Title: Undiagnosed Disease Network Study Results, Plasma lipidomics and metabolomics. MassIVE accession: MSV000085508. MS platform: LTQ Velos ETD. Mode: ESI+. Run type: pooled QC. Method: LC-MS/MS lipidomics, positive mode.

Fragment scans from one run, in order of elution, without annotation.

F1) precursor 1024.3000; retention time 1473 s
{"peaks": [[333.042, 29], [506.413, 29], [802.935, 54], [863.215, 48], [904.780, 40], [937.419, 47], [946.772, 99], [982.511, 29], [992.285, 100], [1007.931, 33], [1014.536, 44]]}

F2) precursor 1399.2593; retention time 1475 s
{"peaks": [[1101.003, 8], [1115.089, 7], [1174.913, 10], [1188.085, 12], [1188.995, 21], [1263.063, 7], [1276.269, 17], [1277.063, 100], [1292.155, 6], [1293.098, 21], [1350.983, 15], [1364.438, 4], [1365.216, 13], [1367.142, 5]]}

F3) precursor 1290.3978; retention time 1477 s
{"peaks": [[262.018, 19], [613.755, 39], [711.633, 42], [838.951, 29], [929.555, 23], [956.855, 33], [1097.954, 87], [1175.225, 57], [1203.121, 35], [1229.991, 21], [1232.035, 21], [1240.898, 37], [1261.058, 100], [1272.855, 26]]}

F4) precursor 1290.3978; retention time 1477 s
{"peaks": [[473.050, 72], [648.710, 45], [743.412, 49], [919.706, 32], [1000.464, 41], [1025.615, 100], [1147.255, 39], [1223.704, 42], [1230.681, 40], [1233.430, 55], [1235.398, 83], [1240.611, 66], [1243.764, 65], [1271.910, 39]]}

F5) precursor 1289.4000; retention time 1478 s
{"peaks": [[604.445, 55], [903.846, 38], [1026.408, 51], [1093.616, 25], [1126.877, 40], [1228.617, 61], [1229.620, 54], [1234.547, 52], [1237.740, 47], [1253.502, 100], [1254.795, 30], [1258.706, 22], [1270.907, 59], [1271.618, 92]]}

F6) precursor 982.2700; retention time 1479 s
{"peaks": [[147.065, 42], [149.045, 80], [207.032, 35], [221.084, 95], [225.042, 46], [281.051, 100], [282.050, 35], [283.047, 35], [299.061, 60], [341.017, 91], [343.015, 36], [355.069, 60], [356.071, 36], [359.028, 45]]}

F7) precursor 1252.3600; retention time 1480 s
{"peaks": [[980.474, 5], [1041.975, 5], [1042.962, 8], [1054.934, 3], [1057.109, 4], [1130.478, 14], [1131.177, 24], [1145.088, 9], [1202.097, 12], [1203.158, 100], [1217.991, 9], [1219.057, 81], [1219.698, 3], [1235.125, 16]]}

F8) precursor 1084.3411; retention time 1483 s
{"peaks": [[237.038, 100], [238.036, 35], [281.120, 7], [311.044, 21], [312.084, 13], [341.004, 8], [355.076, 10], [371.158, 14], [385.239, 6], [430.144, 5], [459.168, 7], [460.077, 7], [607.449, 6], [904.118, 6]]}

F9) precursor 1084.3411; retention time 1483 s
{"peaks": [[236.979, 100], [281.029, 6], [311.111, 18], [340.906, 8], [355.012, 17], [371.047, 12], [385.079, 11], [429.103, 8], [445.077, 8], [459.027, 6], [533.144, 7], [607.107, 9], [681.176, 6], [755.133, 6]]}

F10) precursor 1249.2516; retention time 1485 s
{"peaks": [[966.943, 7], [1040.288, 5], [1040.999, 12], [1054.360, 2], [1055.050, 6], [1128.110, 7], [1129.017, 33], [1143.003, 13], [1201.036, 39], [1201.667, 2], [1216.931, 100], [1217.725, 2], [1232.552, 6], [1233.184, 13]]}

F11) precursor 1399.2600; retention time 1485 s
{"peaks": [[1100.974, 6], [1114.980, 8], [1175.084, 6], [1188.090, 7], [1188.995, 36], [1262.882, 15], [1276.100, 19], [1277.041, 100], [1292.039, 8], [1292.964, 32], [1351.077, 13], [1364.561, 11], [1365.170, 21], [1367.128, 7]]}

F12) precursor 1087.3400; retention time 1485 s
{"peaks": [[149.044, 3], [207.030, 2], [207.068, 6], [221.084, 4], [223.063, 5], [225.050, 2], [237.079, 100], [238.080, 34], [239.076, 18], [240.076, 5], [308.306, 2], [312.100, 3], [433.720, 2], [989.766, 2]]}

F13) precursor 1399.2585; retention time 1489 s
{"peaks": [[1025.851, 6], [1114.003, 12], [1186.930, 13], [1187.891, 23], [1274.958, 18], [1276.004, 100], [1291.395, 7], [1292.097, 28], [1310.719, 7], [1350.107, 8], [1363.348, 6], [1364.068, 20], [1365.941, 6], [1380.797, 6]]}

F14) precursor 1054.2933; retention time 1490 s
{"peaks": [[147.065, 32], [149.045, 60], [221.084, 99], [225.043, 43], [281.051, 100], [282.051, 32], [285.009, 27], [299.061, 49], [341.017, 60], [342.018, 30], [355.069, 95], [356.070, 46], [359.028, 36], [415.035, 30]]}

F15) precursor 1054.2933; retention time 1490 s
{"peaks": [[147.066, 26], [149.045, 50], [207.032, 21], [221.084, 90], [225.043, 38], [266.999, 23], [281.051, 90], [285.010, 25], [299.061, 46], [341.018, 70], [355.070, 100], [359.028, 33], [400.984, 19], [415.036, 34]]}

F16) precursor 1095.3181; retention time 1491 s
{"peaks": [[960.728, 11], [999.718, 27], [1043.106, 61], [1075.735, 100], [1077.867, 87], [1078.495, 14], [1079.251, 21]]}

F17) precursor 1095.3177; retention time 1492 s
{"peaks": [[430.300, 17], [757.372, 19], [870.841, 18], [950.461, 48], [951.347, 16], [1010.070, 37], [1036.732, 15], [1075.715, 49], [1076.978, 100]]}

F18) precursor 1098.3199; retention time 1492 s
{"peaks": [[742.908, 19], [764.725, 12], [864.467, 22], [865.239, 15], [866.716, 23], [904.622, 30], [938.838, 25], [979.385, 44], [1039.772, 100], [1045.646, 39], [1064.754, 74], [1072.686, 57], [1080.580, 53]]}

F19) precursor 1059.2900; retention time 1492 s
{"peaks": [[147.065, 43], [149.045, 77], [221.084, 100], [222.085, 38], [223.080, 41], [225.043, 41], [281.051, 69], [282.051, 53], [283.048, 61], [341.017, 41], [343.015, 53], [355.069, 52], [356.070, 51], [357.067, 73]]}

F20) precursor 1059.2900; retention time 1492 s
{"peaks": [[281.027, 39], [281.998, 34], [283.010, 41], [342.972, 22], [355.001, 61], [356.028, 76], [357.009, 100], [358.003, 56], [358.998, 27], [430.023, 28], [431.014, 43], [432.028, 34], [505.045, 28], [506.009, 31]]}

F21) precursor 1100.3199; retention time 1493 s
{"peaks": [[326.947, 100], [355.174, 93], [428.905, 33], [876.940, 27], [923.849, 93], [940.376, 37], [1012.181, 35], [1012.821, 43], [1037.691, 35], [1040.969, 73], [1064.616, 45], [1074.850, 31], [1083.275, 46], [1084.279, 25]]}

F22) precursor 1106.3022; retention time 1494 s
{"peaks": [[675.506, 36], [761.586, 49], [835.548, 40], [924.698, 24], [1019.855, 100], [1021.897, 29], [1044.051, 23], [1046.851, 50], [1047.943, 45], [1065.886, 34], [1074.601, 63], [1075.650, 44], [1087.942, 42], [1089.323, 75]]}

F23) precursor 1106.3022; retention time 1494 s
{"peaks": [[321.208, 43], [388.893, 41], [750.367, 34], [761.386, 100], [972.613, 30], [989.951, 39], [1046.600, 35], [1049.147, 30], [1062.450, 74], [1070.454, 48], [1075.838, 69], [1076.725, 42], [1077.813, 53], [1088.576, 92]]}

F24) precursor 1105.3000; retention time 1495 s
{"peaks": [[282.133, 22], [358.102, 24], [429.101, 22], [432.087, 33], [465.194, 27], [673.473, 45], [759.567, 62], [882.132, 33], [1036.642, 24], [1047.402, 33], [1071.546, 35], [1074.877, 100], [1075.877, 29], [1087.583, 32]]}

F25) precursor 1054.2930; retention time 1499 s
{"peaks": [[147.065, 31], [149.045, 66], [221.084, 100], [225.043, 45], [266.998, 28], [281.051, 85], [282.051, 34], [285.010, 31], [299.061, 49], [341.017, 63], [355.069, 97], [356.070, 42], [359.028, 32], [415.036, 30]]}

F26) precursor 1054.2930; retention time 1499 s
{"peaks": [[147.066, 27], [149.045, 50], [207.032, 24], [221.084, 82], [225.043, 36], [266.999, 22], [281.051, 86], [285.010, 26], [299.061, 42], [341.017, 68], [355.069, 100], [359.028, 33], [400.984, 21], [415.036, 33]]}

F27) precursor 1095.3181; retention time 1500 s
{"peaks": [[393.482, 75], [593.238, 35], [671.400, 25], [751.739, 35], [809.529, 17], [899.670, 28], [981.085, 32], [1012.671, 18], [1038.743, 63], [1039.958, 22], [1059.295, 100], [1062.474, 24], [1074.646, 21], [1078.821, 44]]}

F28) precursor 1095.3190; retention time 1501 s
{"peaks": [[766.551, 28], [773.491, 16], [782.428, 36], [789.537, 18], [811.399, 38], [837.977, 17], [963.460, 26], [1036.620, 24], [1072.232, 24], [1075.960, 19], [1076.757, 14], [1077.681, 19], [1078.702, 100], [1087.306, 18]]}

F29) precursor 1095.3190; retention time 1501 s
{"peaks": [[736.250, 27], [760.789, 30], [787.689, 30], [813.541, 27], [834.843, 32], [963.682, 65], [1019.460, 31], [1035.670, 35], [1037.599, 55], [1066.854, 30], [1074.704, 85], [1075.661, 39], [1076.635, 28], [1077.767, 100]]}

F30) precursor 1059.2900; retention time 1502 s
{"peaks": [[147.066, 53], [149.045, 100], [221.084, 100], [222.085, 59], [223.080, 45], [225.043, 47], [281.051, 92], [282.051, 48], [283.048, 73], [341.018, 42], [343.016, 55], [355.069, 47], [356.071, 58], [357.067, 80]]}

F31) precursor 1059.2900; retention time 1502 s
{"peaks": [[267.037, 26], [281.034, 33], [282.048, 35], [283.051, 35], [355.049, 64], [355.976, 64], [357.040, 100], [357.967, 53], [359.047, 27], [430.049, 32], [431.036, 40], [432.001, 40], [505.033, 35], [505.995, 36]]}

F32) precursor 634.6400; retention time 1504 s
{"peaks": [[252.268, 10], [253.272, 12], [254.275, 4], [264.269, 74], [265.272, 100], [266.280, 31], [282.279, 17], [283.282, 23], [284.287, 7], [368.388, 11], [369.391, 3], [616.637, 24], [634.644, 5]]}

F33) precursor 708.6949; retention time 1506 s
{"peaks": [[341.213, 3], [411.358, 7], [435.424, 5], [582.529, 6], [589.612, 3], [593.193, 3], [632.601, 70], [650.512, 100], [651.396, 4], [654.485, 8], [663.177, 4], [673.469, 10], [690.602, 17], [691.412, 12]]}

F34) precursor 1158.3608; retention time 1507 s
{"peaks": [[237.150, 100], [238.111, 35], [265.102, 25], [311.119, 66], [355.143, 75], [429.110, 25], [430.147, 41], [445.222, 28], [459.116, 27], [503.212, 26], [830.244, 26], [904.095, 43], [1070.737, 33], [1098.981, 25]]}

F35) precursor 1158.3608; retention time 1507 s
{"peaks": [[207.071, 4], [237.079, 100], [286.263, 4], [311.097, 6], [321.895, 4], [355.068, 5], [465.000, 5], [557.878, 4], [612.147, 4], [626.708, 4], [858.294, 4], [866.650, 4], [868.173, 4], [941.241, 4]]}

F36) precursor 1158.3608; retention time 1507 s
{"peaks": [[237.032, 100], [266.995, 12], [311.055, 53], [354.936, 41], [370.842, 21], [385.094, 14], [429.069, 13], [445.026, 23], [459.087, 23], [607.183, 21], [725.503, 17], [903.155, 30], [1099.760, 15], [1140.437, 15]]}

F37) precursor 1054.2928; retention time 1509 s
{"peaks": [[147.065, 29], [149.045, 64], [221.084, 100], [225.043, 36], [239.095, 25], [281.051, 91], [282.051, 33], [285.010, 28], [299.062, 45], [341.018, 64], [342.018, 29], [355.069, 82], [356.070, 43], [359.028, 29]]}

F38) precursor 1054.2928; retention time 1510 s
{"peaks": [[147.066, 28], [149.045, 63], [207.032, 29], [221.084, 96], [225.043, 45], [239.095, 23], [266.998, 28], [281.051, 98], [285.010, 30], [299.061, 52], [341.018, 74], [355.069, 100], [359.028, 34], [415.036, 33]]}

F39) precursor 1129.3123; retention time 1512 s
{"peaks": [[147.065, 31], [149.045, 77], [207.032, 32], [221.084, 100], [225.043, 56], [281.051, 94], [282.051, 33], [285.009, 33], [299.062, 44], [341.017, 82], [342.018, 34], [355.070, 87], [356.070, 41], [359.028, 42]]}

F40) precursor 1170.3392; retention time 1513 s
{"peaks": [[354.675, 18], [429.059, 15], [854.597, 16], [906.701, 17], [919.278, 15], [939.778, 76], [986.866, 100], [1086.895, 27], [1111.844, 11], [1113.983, 30], [1137.360, 14], [1152.734, 28], [1153.676, 12], [1166.497, 37]]}

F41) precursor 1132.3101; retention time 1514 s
{"peaks": [[149.045, 68], [221.084, 100], [222.085, 36], [225.043, 46], [281.051, 75], [282.051, 35], [283.048, 40], [299.061, 34], [341.017, 59], [342.017, 35], [343.015, 52], [355.069, 60], [356.070, 42], [357.067, 53]]}

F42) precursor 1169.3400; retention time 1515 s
{"peaks": [[1118.815, 36], [1129.746, 100], [1135.037, 90], [1136.956, 51], [1142.863, 61], [1151.802, 84]]}

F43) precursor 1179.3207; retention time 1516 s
{"peaks": [[506.973, 40], [522.630, 69], [592.560, 68], [733.746, 31], [896.741, 64], [923.968, 46], [1050.828, 41], [1062.872, 39], [1136.394, 48], [1143.079, 79], [1156.475, 35], [1161.592, 93], [1163.179, 100], [1177.637, 53]]}

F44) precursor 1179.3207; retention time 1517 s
{"peaks": [[659.545, 25], [835.338, 38], [837.508, 35], [942.915, 23], [955.049, 24], [1094.301, 25], [1119.764, 100], [1121.048, 79], [1126.812, 23], [1135.348, 42], [1137.152, 42], [1146.930, 26], [1161.022, 54], [1161.719, 44]]}

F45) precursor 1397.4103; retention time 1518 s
{"peaks": [[153.106, 2], [163.060, 5], [207.032, 4], [207.070, 7], [223.063, 7], [237.079, 100], [238.079, 21], [239.076, 14], [284.199, 2], [311.096, 7], [355.066, 3], [1076.794, 2], [1099.587, 3], [1109.469, 2]]}

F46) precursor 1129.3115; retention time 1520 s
{"peaks": [[147.065, 30], [149.045, 79], [221.084, 100], [225.043, 58], [239.094, 34], [266.999, 25], [281.051, 86], [299.060, 50], [341.017, 73], [342.018, 34], [355.069, 86], [356.069, 31], [357.066, 27], [359.027, 32]]}

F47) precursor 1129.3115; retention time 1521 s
{"peaks": [[147.065, 26], [149.045, 61], [207.032, 23], [221.084, 100], [225.043, 48], [281.051, 84], [282.051, 24], [285.009, 30], [299.061, 42], [341.017, 71], [342.017, 33], [355.069, 79], [356.070, 37], [359.028, 34]]}

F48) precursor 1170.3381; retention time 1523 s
{"peaks": [[919.050, 24], [1147.852, 13], [1153.874, 100], [1156.416, 22], [1157.414, 22]]}

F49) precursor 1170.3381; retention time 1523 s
{"peaks": [[887.598, 65], [1085.189, 89], [1130.792, 100], [1149.010, 91], [1149.927, 37], [1158.106, 78]]}

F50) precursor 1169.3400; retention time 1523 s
{"peaks": [[1025.835, 34], [1033.609, 51], [1035.499, 23], [1110.266, 44], [1119.908, 55], [1124.214, 45], [1130.468, 22], [1131.819, 100]]}

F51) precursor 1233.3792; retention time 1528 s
{"peaks": [[281.048, 34], [311.088, 100], [312.051, 36], [356.088, 45], [429.213, 41], [533.171, 26], [607.061, 29], [609.072, 28], [682.399, 28], [1053.165, 57], [1145.920, 30], [1174.028, 30], [1201.465, 41], [1216.524, 81]]}

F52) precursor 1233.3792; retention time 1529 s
{"peaks": [[281.049, 69], [310.911, 71], [312.036, 42], [355.020, 100], [355.957, 73], [371.035, 54], [371.987, 55], [385.062, 63], [429.042, 54], [830.032, 50], [904.186, 84], [978.133, 40], [1052.000, 70], [1214.753, 62]]}

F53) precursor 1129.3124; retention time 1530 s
{"peaks": [[147.065, 36], [149.045, 57], [207.032, 27], [221.084, 100], [225.043, 43], [266.999, 25], [281.051, 77], [285.009, 26], [299.061, 42], [341.017, 70], [355.069, 74], [356.069, 29], [357.068, 25], [359.028, 26]]}

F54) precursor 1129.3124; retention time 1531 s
{"peaks": [[147.065, 29], [149.045, 60], [221.084, 100], [225.042, 55], [239.095, 24], [281.051, 72], [282.051, 25], [285.009, 29], [299.061, 43], [341.017, 73], [342.018, 29], [355.069, 67], [356.070, 32], [359.028, 34]]}

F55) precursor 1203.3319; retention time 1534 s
{"peaks": [[149.044, 70], [207.031, 34], [221.084, 100], [225.043, 57], [266.999, 28], [281.051, 96], [282.052, 29], [285.010, 33], [299.061, 45], [341.017, 86], [342.018, 34], [355.069, 75], [356.068, 30], [359.028, 51]]}

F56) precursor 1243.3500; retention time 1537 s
{"peaks": [[895.975, 42], [1098.251, 23], [1189.973, 26], [1213.636, 60], [1222.540, 68], [1225.001, 100], [1225.997, 99]]}

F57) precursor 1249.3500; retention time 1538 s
{"peaks": [[281.932, 34], [341.965, 8], [752.564, 16], [915.711, 12], [1207.131, 21], [1209.602, 15], [1211.233, 10], [1213.735, 100], [1215.049, 13], [1230.721, 11], [1231.752, 21], [1234.252, 15], [1241.005, 18]]}

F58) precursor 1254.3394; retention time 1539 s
{"peaks": [[490.124, 31], [545.173, 76], [621.414, 49], [764.575, 21], [1118.582, 45], [1206.556, 25], [1208.688, 24], [1209.586, 24], [1212.261, 27], [1214.601, 34], [1223.601, 21], [1225.849, 23], [1235.870, 100], [1236.711, 97]]}

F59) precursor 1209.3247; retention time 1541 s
{"peaks": [[283.025, 58], [329.107, 37], [343.000, 54], [345.102, 39], [356.100, 40], [357.128, 84], [358.019, 65], [359.142, 51], [429.167, 53], [431.152, 100], [432.032, 77], [432.990, 55], [507.123, 92], [1192.962, 41]]}

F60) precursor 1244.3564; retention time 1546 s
{"peaks": [[963.046, 29], [1154.583, 11], [1164.430, 41], [1190.241, 46], [1207.900, 39], [1227.023, 54], [1227.835, 100]]}
